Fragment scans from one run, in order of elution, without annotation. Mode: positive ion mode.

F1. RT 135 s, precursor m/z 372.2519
372.2574|100
327.1994|71
354.2142|31
133.0836|13
328.2020|9
177.1141|7
204.1228|6
160.0944|6
221.1383|5
336.1990|4
355.2121|4
326.2251|4
129.0567|3
337.2061|3
175.1193|2
220.1489|2
117.0714|2
191.0908|2
265.1821|2
173.1388|2
116.0719|2
148.0968|2

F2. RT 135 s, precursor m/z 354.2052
204.1210|100
248.1493|81
116.0675|48
160.0950|46
326.2145|29
336.2038|24
205.1281|17
191.0840|14
204.1479|14
311.8313|14
129.0456|13
161.0996|13
220.1658|12
332.1538|12
249.1519|12
335.1112|11
174.0827|10
87.0468|10
132.1039|10
133.0814|9
308.2087|9
293.1792|9

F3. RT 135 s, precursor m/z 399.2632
354.2090|100
204.1234|34
248.1528|28
355.2181|27
160.0952|20
326.2211|13
336.2036|12
228.1232|11
354.2625|10
132.1057|9
116.0704|9
293.1897|8
365.2163|8
160.0582|7
232.1110|7
318.9993|7
176.1255|6
128.0698|6
397.1537|6
233.0689|6
383.2269|6
337.2113|6

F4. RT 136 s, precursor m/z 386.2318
341.1804|100
368.1890|69
174.1159|56
350.2114|45
342.1738|35
133.0833|33
131.0677|32
89.0570|31
371.1965|31
238.1592|31
323.1732|31
253.1418|26
120.0890|25
208.1233|25
384.3402|25
194.1091|23
366.2212|22
132.0999|21
130.0727|21
295.2431|21
223.0803|21
225.9881|21

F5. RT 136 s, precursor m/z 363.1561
138.0648|100
244.0081|91
305.1519|86
229.1349|72
220.1162|71
234.0903|71
296.2045|61
332.1652|52
319.8699|40
344.1873|40
208.1201|39

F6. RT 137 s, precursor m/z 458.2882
308.2138|100
220.1538|81
264.1787|71
81.1176|62
119.0853|53
309.0536|51
120.0809|49
177.1108|49
375.2408|49
132.0941|48
455.2753|48
328.1663|46
195.1309|46
242.0702|46
175.1064|45
412.2354|44
125.0945|43
439.2328|42
397.1921|41
343.2030|37
415.1326|36
121.0673|36

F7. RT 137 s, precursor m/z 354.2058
354.2092|100
226.1031|28
338.1807|26
336.1975|24
248.1529|24
207.1110|21
318.1324|19
176.1272|18
253.3042|18
335.0583|16
204.1196|15
291.1167|11
289.2296|10
311.1957|10
338.2656|10

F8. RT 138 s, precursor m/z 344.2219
327.2008|100
328.2046|15
344.2255|15
133.0851|11
89.0596|7
177.1099|4
221.1374|4

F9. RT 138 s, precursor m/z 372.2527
327.2024|100
133.0857|38
354.2100|28
328.2008|24
177.1133|14
221.1381|13
89.0577|11
239.1524|8
283.1831|6
326.2083|6
204.1271|5
175.1134|5
357.2900|5
327.2576|4
355.1773|4
87.0460|4
370.1043|4
265.1894|4
327.1446|3
176.1228|3

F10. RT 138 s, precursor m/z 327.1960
133.0860|100
89.0622|44
263.1527|31
177.1094|27
283.1706|25
134.0920|17
239.1633|16
221.1373|12
325.1335|10
205.1068|9
265.1651|7
264.1452|7

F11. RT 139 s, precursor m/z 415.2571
398.2375|100
413.2527|21
337.2092|20
204.1252|19
248.1438|19
160.0960|18
292.1757|16
399.2494|15
336.1984|15
380.2235|14
332.7156|14
368.2292|12
370.2443|12
158.0822|11
174.1094|10
98.0533|8
297.1624|8
213.0797|8
257.0004|8
371.2429|8
88.0449|7
217.0782|6

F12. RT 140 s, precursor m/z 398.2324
204.1226|100
248.1477|96
370.2437|48
354.2143|47
249.1544|41
292.1773|33
132.1037|29
160.1038|28
126.0543|28
264.1813|26
308.2094|25
89.0580|24
380.2286|23
144.0660|23
347.2025|22
266.1635|22
382.2101|21
294.1801|18
205.1197|17
220.1471|17
379.1705|15
337.1510|15

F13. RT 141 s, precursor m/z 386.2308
341.1801|100
368.2253|32
235.1290|17
295.1792|14
174.1100|12
252.0841|11
262.8466|10
163.1498|9
262.1722|9
368.0954|9
131.0718|9
350.2237|9
370.2226|8
123.0755|8
127.0775|8
161.1024|7
252.1412|7
285.2733|7
119.0675|6
341.1263|6
243.1122|6
103.0401|6

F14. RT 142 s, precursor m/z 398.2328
398.2360|100
354.2112|64
248.1466|51
204.1233|50
326.2154|29
160.0949|25
292.1766|24
355.2167|14
228.1234|11
283.1715|10
380.2169|9
377.0817|9
161.0885|9
328.7049|9
89.0638|8
354.2748|8
327.1507|8
147.0642|8
193.0962|8
203.0955|8
158.0773|7
280.1245|7

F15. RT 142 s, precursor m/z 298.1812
263.1513|100
281.1609|34
133.0853|32
177.1090|16
264.1516|13
131.0734|11
219.1167|11
282.1642|11
252.1560|10
113.0608|9
221.2212|9
136.1183|8
114.0609|8
175.0992|8
239.1253|4
263.8161|4
238.8188|3

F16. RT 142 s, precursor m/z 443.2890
398.2383|100
399.2395|30
248.1549|28
204.1216|25
336.2054|23
160.0957|18
292.1710|18
116.0733|17
428.2555|15
380.2274|13
278.1622|12
327.2395|12
293.1810|11
220.1543|10
264.1888|10
370.2439|10
190.1129|10
340.6934|9
409.2163|9
235.1360|8
176.1298|8
173.0972|8

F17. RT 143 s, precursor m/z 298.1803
263.1481|100
281.1585|43
133.0861|16
113.0601|14
264.1527|10
177.1100|9
89.0610|9
215.0947|7
97.0989|7
257.2485|6
239.1431|6
296.2102|6
199.0990|6
282.1654|6
239.2319|5
251.0691|5
161.0595|4
279.1161|4
239.0472|4

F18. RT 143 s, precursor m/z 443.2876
398.2357|100
204.1242|28
248.1498|23
399.2402|21
292.1724|16
370.2450|11
160.0940|8
336.2060|8
380.2336|8
176.1260|6
228.1216|5
240.1389|4
86.0955|4
249.1460|4
428.2533|4
145.0706|3
167.0882|3

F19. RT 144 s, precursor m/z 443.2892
398.2380|100
204.1243|32
248.1471|19
160.0955|18
399.2375|17
380.2274|11
292.1801|11
381.2346|8
352.2245|6
428.2448|6
116.0746|4
224.0437|4
398.2854|4
410.2236|4
428.3095|4
136.0745|4
408.2175|4
205.1169|4
293.1698|4
336.1959|3
353.1765|3
385.1315|3

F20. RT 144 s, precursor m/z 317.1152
317.1187|100
212.1617|17
299.1084|10
229.0659|7
112.0854|6
301.1608|6
211.1306|6
259.1124|6
298.1978|5

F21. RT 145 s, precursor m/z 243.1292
86.0960|100
132.0988|68
197.1258|42
173.1294|39

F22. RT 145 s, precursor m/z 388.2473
371.2270|100
372.2292|15
133.0857|13
177.1112|8
89.0585|6
373.2338|3

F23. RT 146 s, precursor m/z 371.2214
371.2254|100
133.0860|71
177.1108|38
89.0607|26
283.1718|9
221.1378|9
87.0463|5
327.2003|5
330.9987|4
355.1559|4
195.1275|4
175.0993|4
327.2346|4
120.0791|3
179.1142|3
354.2060|3
151.0885|3
160.9510|3
177.1538|3
369.2401|3
294.1016|3
99.0720|3

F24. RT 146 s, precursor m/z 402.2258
385.2052|100
386.2050|39
103.0375|23
133.0844|20
177.1100|9
384.2218|8
207.1190|8
400.6855|7
367.1904|6
385.2729|6
339.2400|5
400.0091|4
298.0349|4
286.1482|4
147.0723|4
295.1688|4
204.1403|4
147.0562|4
170.0544|4
166.0791|3
228.1209|3
218.1422|3

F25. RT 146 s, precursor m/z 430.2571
412.2568|100
228.1193|69
394.2489|43
385.1969|39
428.2528|36
174.1136|28
218.1344|21
218.1575|16
278.1570|15
306.1865|14
279.1471|14
307.1966|13
414.2512|13
162.1207|12
415.2188|12
394.2108|11
402.1973|11
177.0931|11
413.2545|11
387.2275|11
177.0468|10
333.2133|10

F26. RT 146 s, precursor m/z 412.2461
262.1646|100
218.1373|75
412.2497|31
398.2373|31
368.2295|25
174.1101|23
410.1818|23
130.0513|16
263.2265|14
350.2186|13
118.0797|12
170.0646|12
394.2484|12
140.0700|10
306.1783|9
351.2200|9
326.9866|9
135.0794|8
177.1106|8
219.1396|8
248.1501|8
367.2047|8

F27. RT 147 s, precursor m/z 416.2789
371.2258|100
398.2419|27
372.2316|25
177.1106|13
133.0844|12
221.1402|8
399.1842|6
103.0364|5
353.1806|4
89.0861|4
249.1609|4
239.1487|4
376.7054|4
358.1677|3
231.0513|3
300.1567|3
370.2411|3
399.2470|3
329.2027|3

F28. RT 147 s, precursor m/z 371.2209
371.2255|100
133.0843|41
177.1116|40
89.0612|10
283.1677|10
221.1338|9
265.1614|8
327.2038|7
263.1470|7
87.0472|7
90.0668|5
134.0870|5
99.0444|4
239.1470|4
328.1674|3
165.0528|3
178.1159|3
161.0822|3
112.0819|3
175.0904|3
308.1987|3
355.2140|3

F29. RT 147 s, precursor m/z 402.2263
385.2060|100
103.0400|22
386.2123|18
133.0889|17
131.0700|13
99.0452|8
175.0896|7
206.1399|6
225.0129|6
90.0598|6
384.2320|5
341.1845|5
244.0824|5
145.0989|4
177.1227|4
191.0864|4
388.2086|4
89.0587|4
279.1419|3

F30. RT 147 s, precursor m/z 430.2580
412.2492|100
394.2466|33
306.1893|27
385.2122|22
228.1265|21
177.1145|20
416.2198|20
174.1172|19
385.1741|18
103.0393|17
226.1591|16
332.7420|16
413.2125|16
386.2015|16
413.2606|16
357.2158|16
175.1214|15
128.0681|15
218.1425|15
428.2515|15
189.1072|14
199.9924|14

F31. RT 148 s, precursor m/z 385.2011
371.2284|100
340.2538|22
89.0596|10
385.2023|9
133.0852|8
177.1115|8
341.2593|7
368.2199|5
220.1627|5
147.0675|5
327.2019|4
269.7334|4
220.1271|4
223.1040|4
331.1570|4
353.2156|4
235.1194|3
243.0968|3
135.0882|3
383.1854|3
132.1086|3
303.1434|3

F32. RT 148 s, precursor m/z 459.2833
442.2638|100
443.2633|29
204.1239|20
248.1451|19
412.2507|16
336.2027|11
414.2674|10
218.1350|10
160.0940|9
292.1761|8
306.1821|7
424.2520|7
350.2117|6
337.2000|5
413.2630|5
308.2077|5
444.2589|4
174.1116|4
175.1117|4
380.2218|4
443.3185|3
262.1636|3

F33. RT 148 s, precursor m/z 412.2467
174.1103|100
218.1388|98
262.1637|87
306.1901|80
412.2501|59
350.2205|45
398.2295|30
175.1156|22
394.2441|20
410.1846|17
263.1685|16
307.1957|16
176.1266|15
264.1788|14
405.2157|14
387.4669|11
371.2335|11
228.1257|10
308.2054|10
370.2455|9
342.0746|9
314.9395|9

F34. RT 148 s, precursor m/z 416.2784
416.2841|100
371.2268|43
372.2311|7
133.0874|6
177.1104|4
398.2353|2
89.0562|2

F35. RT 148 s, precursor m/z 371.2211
371.2250|100
133.0849|40
177.1113|25
89.0600|15
221.1365|7
265.1648|5
327.1972|4
283.1789|3
263.1459|2
133.1120|2
353.2203|2
327.2418|2
352.2015|1
271.0775|1

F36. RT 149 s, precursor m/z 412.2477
262.1630|100
218.1389|59
306.1885|46
398.2371|40
174.1144|17
219.1420|14
263.1640|14
350.2107|14
307.1953|13
342.2337|13
370.2382|12
410.1819|11
260.1468|10
251.1017|10
394.2369|10
395.0699|10
177.1062|9
352.2051|9
270.1479|8
377.7330|8
395.2535|7
292.1296|7

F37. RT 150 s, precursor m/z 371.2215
133.0849|100
89.0590|70
177.1108|38
327.2024|27
307.1774|20
221.1376|20
263.1457|14
337.1894|13
265.1644|11
309.1896|10
219.1246|10
328.2314|10
325.1909|10
112.0889|8
238.0595|8
239.1474|8
175.0986|7
113.0550|7
355.2102|7
130.0810|7
113.9829|6
197.1244|6

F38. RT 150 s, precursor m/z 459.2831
442.2635|100
204.1224|28
443.2654|20
160.0973|19
248.1462|18
424.2478|15
414.2698|11
336.2038|11
292.1721|8
380.2259|8
457.2661|7
444.2677|6
412.2492|5
116.0680|4
218.1418|4
306.1963|4
262.1678|4
381.2296|3
205.1094|3

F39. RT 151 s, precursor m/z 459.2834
442.2628|100
204.1219|22
443.2655|18
292.1745|13
248.1499|11
424.2543|10
336.2025|10
414.2688|7
160.0966|6
220.1521|5
380.2231|4
116.0730|4
264.1859|3

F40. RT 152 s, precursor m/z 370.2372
370.2427|100
307.1745|42
325.1848|23
177.1125|17
133.0835|17
308.1787|9
221.1344|8
368.6746|7
368.1616|6
340.1204|5
97.0630|5
258.1605|5
355.1947|5
343.0871|5
89.0595|5
307.2921|5
200.1790|4
337.1864|4
215.1398|4
326.1916|4
110.0705|4
244.0019|4

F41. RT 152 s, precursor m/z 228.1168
228.1173|100
191.1013|18
205.0477|14
215.0627|11
209.0418|9
187.9202|6

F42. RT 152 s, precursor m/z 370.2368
307.1740|100
325.1855|36
221.1378|29
133.0856|20
308.1758|17
116.0719|8
306.1415|8
326.1762|8
89.0547|8
218.1296|8
278.1854|7
177.1145|7
292.1670|7
355.2129|7
103.0787|7
195.1214|7
327.1840|6
165.0422|6
309.1881|6
368.1342|5
219.1489|5
136.0798|5

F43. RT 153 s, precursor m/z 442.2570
442.2604|100
248.1457|60
428.2457|19
436.7400|18
352.1321|18
292.1731|15
138.0910|15
293.1816|14
222.0810|14
399.1903|14
227.1138|13
310.1061|13
264.1737|12
244.0841|12
273.1601|12
267.0785|12
375.9827|12
120.0767|11
380.2373|11
174.1109|11
263.1589|11
376.9924|11

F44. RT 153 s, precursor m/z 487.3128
442.2554|100
472.2678|79
249.1485|58
443.2683|41
204.1242|37
336.1979|35
159.0910|35
248.1459|35
190.1050|26
188.0758|24
146.0835|22
292.1753|22
176.1231|21
478.7437|21
210.1139|20
254.1190|19
452.2538|19
469.2462|19
124.0482|19
433.2195|19
444.7897|19
364.1885|18

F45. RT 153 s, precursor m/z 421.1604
363.1596|100
163.0737|43
316.1678|43
219.0682|33
227.1025|32
364.1586|28
143.1052|27
136.0757|26
174.9833|26
337.1541|25
268.1324|24
410.2909|24
288.1611|23
313.1975|22
228.1140|20
316.2007|19
382.0331|17
386.0028|15
215.0810|10
317.1770|7
342.0724|7

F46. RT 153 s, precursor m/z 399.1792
188.0914|100
353.1795|83
362.2213|77
228.1368|69
101.0607|67
207.1233|63
355.1982|60
129.0592|57
283.1787|56
195.0573|56
205.1124|54
103.0414|54
219.1239|51
210.1349|50
320.1965|50
339.2131|50
327.1931|49
177.1095|49
194.1047|49
245.1313|46
293.1768|45
289.0727|43

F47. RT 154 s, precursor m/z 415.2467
415.2522|100
133.0845|43
177.1116|35
89.0598|13
221.1370|13
265.1657|11
371.2286|9
283.1697|4
134.0900|4
195.1216|3
133.1262|3
327.2127|3
368.2295|2
325.6696|2
353.2076|2
356.1628|2
91.0519|2
175.0961|2
398.2569|2
90.0887|2
309.1902|2
162.1165|2

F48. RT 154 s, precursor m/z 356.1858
321.1543|100
103.0388|81
235.1177|58
339.1639|40
191.0885|37
263.1476|27
147.0678|23
293.1747|21
207.1204|20
322.1721|18
236.1188|15
113.0617|14
274.1702|14
341.2137|14
131.0702|13
323.1238|13
303.1245|13
140.0746|12
281.1938|11
134.0580|11
104.0431|10
297.2154|10

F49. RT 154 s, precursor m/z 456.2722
262.1636|100
456.2779|72
306.1859|40
350.2125|36
174.1109|32
218.1402|29
263.1651|24
394.2449|22
442.2603|21
412.2462|16
454.2224|15
438.2553|15
306.1520|13
351.2194|12
133.0899|11
439.2627|10
415.2577|10
175.0791|9
424.2586|9
213.1597|8
453.2008|8
291.1685|8

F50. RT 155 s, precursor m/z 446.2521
429.2317|100
446.2582|100
133.0848|27
430.2321|24
103.0365|23
235.1132|19
89.0590|13
177.1143|11
147.0656|11
250.1562|10
265.1620|10
399.2393|8
339.2110|7
431.2348|7
191.0877|6
87.0414|6
443.8811|6
148.0440|6
356.2091|6
293.1075|5
387.0408|5
219.1224|5

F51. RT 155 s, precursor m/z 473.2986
456.2771|100
218.1356|49
350.2156|36
174.1107|33
262.1649|26
394.2394|24
306.1891|24
457.2786|21
307.2014|15
438.2703|13
429.2318|13
351.2130|9
263.1602|8
415.2498|7
428.2583|7
458.2845|7
103.0412|6
389.8292|6
234.1298|6
233.1210|5
308.1947|5
131.0705|5

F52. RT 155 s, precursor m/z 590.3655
251.1350|100
403.1812|89
356.1277|81
206.1537|75
396.2664|73
202.0872|72
327.2050|71
297.0215|69
552.2226|68
452.1653|67
240.1295|66
443.2642|66
179.1024|64
552.3365|64
587.3232|61
352.2014|59
488.3238|59
309.2245|58
556.1191|58
331.0419|58
432.2010|57
451.9724|57

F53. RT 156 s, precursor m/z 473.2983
456.2794|100
306.1875|55
218.1360|49
262.1652|41
457.2798|34
174.1126|28
350.2124|22
438.2679|18
429.2351|17
394.2422|17
263.1624|15
133.0863|13
307.1865|9
414.2664|9
187.1035|9
461.7488|7
154.0859|7
197.0756|7
458.2848|7
415.2712|6
222.1293|6
219.1447|6

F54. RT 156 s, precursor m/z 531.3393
486.2896|100
204.1215|34
336.1995|26
292.1706|24
487.2925|23
248.1461|12
337.2069|9
380.2326|9
488.3018|8
160.0923|7
516.3083|7
517.2606|7
424.2574|6
515.3118|5
458.2903|5
329.2083|5
325.1679|5
468.2805|5
459.3050|4
531.3386|4
160.1439|4
119.0101|4

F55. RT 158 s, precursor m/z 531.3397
486.2887|100
248.1472|39
336.2006|27
292.1730|23
204.1222|19
487.2945|15
458.2892|14
380.2281|12
488.2957|10
516.3043|9
468.2755|8
160.0929|8
424.2454|6
220.1568|5
249.1449|5
116.0750|4
293.1721|3
264.1780|3
308.2016|3

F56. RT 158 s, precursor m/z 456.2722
442.2772|100
306.1859|78
454.2148|63
262.1603|50
230.1181|35
199.1512|29
129.1012|28
251.1348|28
452.5168|27
310.9489|25
415.2470|25
157.0657|25
89.0597|24
350.1881|24
213.1215|23
425.1910|23
166.1740|22
453.2140|22
419.0863|22
423.2370|19
333.9440|18
377.1925|17

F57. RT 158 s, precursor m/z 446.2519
429.2304|100
446.2581|72
430.2354|18
103.0371|10
133.0828|6
177.1104|5
89.0561|4
383.2281|4
431.2330|3
175.0943|3

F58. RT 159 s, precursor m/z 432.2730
415.2503|100
228.1228|62
432.2766|39
133.0859|26
416.2459|11
298.1940|11
423.1396|10
430.2414|10
161.0773|10
272.1798|10
188.0670|10
177.1241|10
315.8270|10
186.0884|10
429.2893|10
131.0701|9
103.0359|9
327.2047|8
204.1174|8
221.1341|8
273.1645|8
265.1717|8

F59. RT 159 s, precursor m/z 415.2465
369.2097|100
392.1937|84
238.1657|51
203.1327|50
208.0920|50
351.2080|48
370.2783|48
413.2656|47
229.1096|45
113.0581|43
370.2216|40
177.1134|39
400.2075|39
301.9139|38
222.1360|37
131.0654|34
245.0855|34
194.1099|34
252.0288|34
133.0854|33
228.1171|32
374.0493|32

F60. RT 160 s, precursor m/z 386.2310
351.2000|100
386.2346|52
369.2117|49
177.1113|42
352.2029|30
133.0845|21
283.1707|12
369.1810|9
178.1161|8
267.1649|7
103.0380|7
265.1632|6
221.1327|6
89.0576|6
113.0571|6
370.2174|5
355.2264|4
266.1709|4
123.1246|4
345.1265|4
203.1460|4
199.0625|4

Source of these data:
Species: Homo sapiens
Acquired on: maXis
Preparation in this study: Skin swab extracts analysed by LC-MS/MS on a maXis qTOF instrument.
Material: skin swab extract
Study: skin swabs
Keywords: skin swabs, lesions
